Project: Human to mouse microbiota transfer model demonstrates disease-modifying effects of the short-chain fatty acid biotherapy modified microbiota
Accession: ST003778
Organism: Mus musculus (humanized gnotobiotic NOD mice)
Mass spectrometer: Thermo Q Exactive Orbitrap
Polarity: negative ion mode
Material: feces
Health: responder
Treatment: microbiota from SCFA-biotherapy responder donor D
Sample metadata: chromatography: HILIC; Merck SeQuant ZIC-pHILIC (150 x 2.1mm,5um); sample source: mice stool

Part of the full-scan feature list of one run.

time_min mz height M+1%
18.81 216.9091 5.6e5 -
18.81 136.9399 4.7e5 -
18.81 158.9343 3.7e5 -
18.82 152.9175 7.7e5 -
18.82 264.0181 3.9e5 -
18.90 96.9698 4.8e5 -
19.04 160.9521 3.5e5 -
19.07 344.0733 4.1e5 -
19.12 349.1613 7.5e5 19
19.12 317.0511 5.0e5 14
19.15 238.9866 3.1e5 -
19.18 381.1081 5.1e5 -
19.23 96.9696 6.2e5 -
19.26 210.9917 9.7e5 7
19.35 261.0073 1.2e6 -
19.43 254.0128 8.7e5 -
19.45 298.0236 2.9e5 -
19.50 317.1465 4.4e5 -
19.54 231.9920 3.1e5 8
19.56 514.3242 1.3e6 28
19.62 168.9811 4.6e5 -
19.64 96.9696 5.8e5 -
19.67 740.4936 3.2e5 41
19.68 302.0516 1.6e6 14
19.83 210.1246 2.6e5 -
19.84 298.0237 3.4e5 12
19.94 313.1556 3.0e5 23
19.98 234.9917 4.2e5 8
20.06 208.9760 3.1e5 -
20.11 288.0360 1.2e6 12
20.30 265.9974 2.6e5 -
20.32 261.0073 1.4e6 10
20.32 96.9696 5.9e5 -
20.36 231.9919 4.9e5 7
20.43 487.3052 1.1e6 27
20.43 303.1560 3.2e5 22
20.43 307.1510 2.9e5 18
20.44 424.2296 2.2e6 19
20.44 362.2293 7.5e5 17
20.44 96.9696 6.1e5 -
20.52 397.1030 6.9e5 17
20.52 334.0350 3.3e5 12
20.57 338.1721 2.7e5 19
20.69 300.1560 2.8e5 15
20.72 197.0090 2.7e5 8
20.76 399.2361 9.8e5 20
20.79 409.2200 4.4e5 23
20.80 241.0022 4.0e5 7
20.82 245.0123 1.0e6 11
20.83 355.2096 1.2e6 18
20.85 411.2361 3.1e5 23
20.85 201.1355 2.8e5 10
20.87 344.1823 7.1e5 15
20.87 429.2465 3.7e5 -
20.91 399.2263 2.8e5 -
20.94 203.1400 7.8e5 10
20.94 351.2034 6.0e5 19
20.98 381.2129 3.7e5 23
20.99 713.4732 3.0e5 41
21.02 326.1718 5.9e5 -
21.04 427.2305 5.0e5 25
21.04 467.2238 3.8e5 -
21.04 386.1931 2.9e5 22
21.05 249.1454 2.8e5 -
21.08 327.2035 7.4e5 23
21.13 416.2035 3.3e5 28
21.30 161.0930 5.2e5 6
21.34 432.1982 1.6e6 24
21.35 342.1666 9.2e5 17
21.45 131.0825 6.9e5 5
21.48 227.1148 3.5e5 11
21.49 287.1360 3.9e5 12
21.68 116.9285 1.3e6 -
21.68 134.8946 3.1e5 -
21.76 194.9056 4.6e5 -
22.12 335.1578 3.7e5 15
22.16 183.1249 2.8e5 11
22.19 514.3242 6.4e5 28
22.19 219.0661 5.8e5 8
22.19 451.3284 4.2e5 30
22.20 487.3051 6.9e5 29
22.20 203.0886 5.2e5 16
22.20 185.0905 2.9e5 11
22.70 330.9798 3.3e5 12
22.75 270.9587 2.8e5 9
23.44 195.0861 5.4e5 7
23.45 131.0824 1.1e6 6
23.47 183.1124 4.0e5 -
23.50 229.0617 4.8e5 10
23.52 213.0843 2.9e5 -
26.14 148.9617 7.0e5 -
26.22 190.9186 3.4e5 -
26.38 164.9393 3.7e5 -
26.62 256.8903 3.1e5 -
26.64 156.9430 1.5e6 -
26.88 134.9611 5.5e5 -
26.96 222.9148 4.6e5 -
27.05 96.9771 2.6e5 -
27.07 146.9658 9.0e5 -
27.07 167.9316 6.0e5 -
27.08 113.0355 4.0e5 -
27.10 98.0246 5.0e5 -
27.10 125.0355 3.9e5 -
27.10 99.0199 3.6e5 -
27.10 111.0198 3.5e5 -
27.10 137.0355 3.3e5 -
27.10 114.0195 2.7e5 -
27.11 293.1757 2.7e6 19
27.11 96.9696 2.1e6 -
27.11 98.9667 8.0e5 -
27.11 236.1051 7.2e5 16
27.13 235.9533 2.1e6 -
27.13 208.9344 1.5e6 -
27.13 313.9307 6.0e5 15
27.13 210.9313 5.6e5 -
27.13 286.9116 3.9e5 -
27.13 171.1389 3.6e5 -
27.13 150.9379 2.6e5 -
27.15 256.9191 2.8e6 -
27.15 258.9159 1.3e6 8
27.15 334.8964 1.0e6 18
27.15 154.9472 5.8e5 -
27.15 232.9244 4.3e5 -
27.15 166.9835 4.2e5 -
27.15 157.1232 3.8e5 -
27.15 257.9189 2.9e5 -
27.15 209.9489 2.6e5 -
27.16 95.9800 1.4e6 -
27.16 252.8839 6.5e5 -
27.16 254.8818 5.0e5 -
27.16 121.0293 3.4e5 11
27.18 172.9577 1.5e6 -
27.18 134.9729 2.8e5 -
27.19 276.9315 2.9e5 -
27.21 108.0202 2.9e5 -
27.21 127.0512 2.8e5 -
27.22 109.0406 9.4e5 -
27.22 136.0515 6.5e5 8
27.22 122.0359 5.9e5 6
27.22 148.0515 3.7e5 -
27.22 107.0250 3.5e5 -
27.22 134.0359 3.3e5 -
27.22 97.0405 3.1e5 -
27.22 198.9541 3.0e5 -
27.22 121.0406 3.0e5 -
27.22 124.0515 2.8e5 -
27.22 92.0253 2.8e5 -
27.22 123.0563 2.5e5 -
27.24 91.0300 3.1e5 -
27.24 132.0566 2.6e5 -
27.24 115.0763 2.6e5 -
27.27 137.0242 2.8e5 -
27.28 90.9712 7.7e5 -
27.28 111.0562 2.6e5 -
27.31 145.0516 2.6e5 -
27.33 199.1701 2.0e6 13
27.33 106.0409 2.0e6 6
27.33 107.0361 3.3e5 -
27.33 138.0195 3.2e5 -
27.33 163.0623 2.8e5 -
27.33 96.9598 2.7e5 -
27.36 531.2546 4.6e5 31
27.38 267.0253 3.3e5 -
27.39 204.3334 1.2e6 26
27.39 307.0039 4.8e5 -
27.41 269.0454 3.8e5 -
27.42 288.1562 4.8e5 -
27.44 168.0500 3.3e5 -
27.44 172.9874 2.6e5 -
27.45 167.0578 3.9e5 -
27.45 160.0766 2.8e5 -
27.48 220.1467 4.7e5 -
27.48 94.9928 3.8e5 -
27.48 276.1966 3.3e5 -
27.48 246.1495 3.1e5 -
27.50 235.1212 2.2e6 14
27.50 228.2047 1.3e6 -
27.50 292.1916 1.0e6 24
27.50 235.1701 1.0e6 -
27.50 473.3104 6.7e5 -
27.50 381.2029 4.8e5 -
27.50 507.0265 4.7e5 -
27.50 713.4731 4.2e5 58
27.50 213.9757 3.7e5 -
27.50 309.1735 2.6e5 -
27.51 221.1545 2.0e6 19
27.51 205.1595 1.1e6 17
27.51 237.1240 7.8e5 21
27.51 250.1446 5.2e5 -
27.51 495.3226 4.8e5 27
27.51 233.1545 4.1e5 -
27.51 261.1371 3.8e5 -
27.51 254.0083 3.7e5 -
27.53 761.4767 3.8e5 49
27.61 265.1475 5.7e5 -
27.62 103.0399 3.0e5 -
27.62 699.4773 2.8e5 -
27.71 106.0409 1.0e6 -
28.27 106.0409 8.9e5 -
28.35 537.2871 5.3e5 -
28.39 535.2882 1.5e6 27
28.48 106.0409 5.1e5 -
28.48 90.9712 2.5e5 -
28.50 741.4992 1.0e6 -
28.62 204.3334 7.8e5 24
28.62 307.0040 3.0e5 33
28.64 150.0017 1.1e6 -
28.67 162.3288 2.6e5 -
28.97 167.9315 3.2e5 -
29.22 146.9658 1.5e6 -
29.42 106.0409 7.6e5 -
30.80 106.0409 1.5e6 6
30.80 109.0406 3.2e5 -
30.80 107.0361 2.6e5 -
31.67 106.0409 7.9e5 -
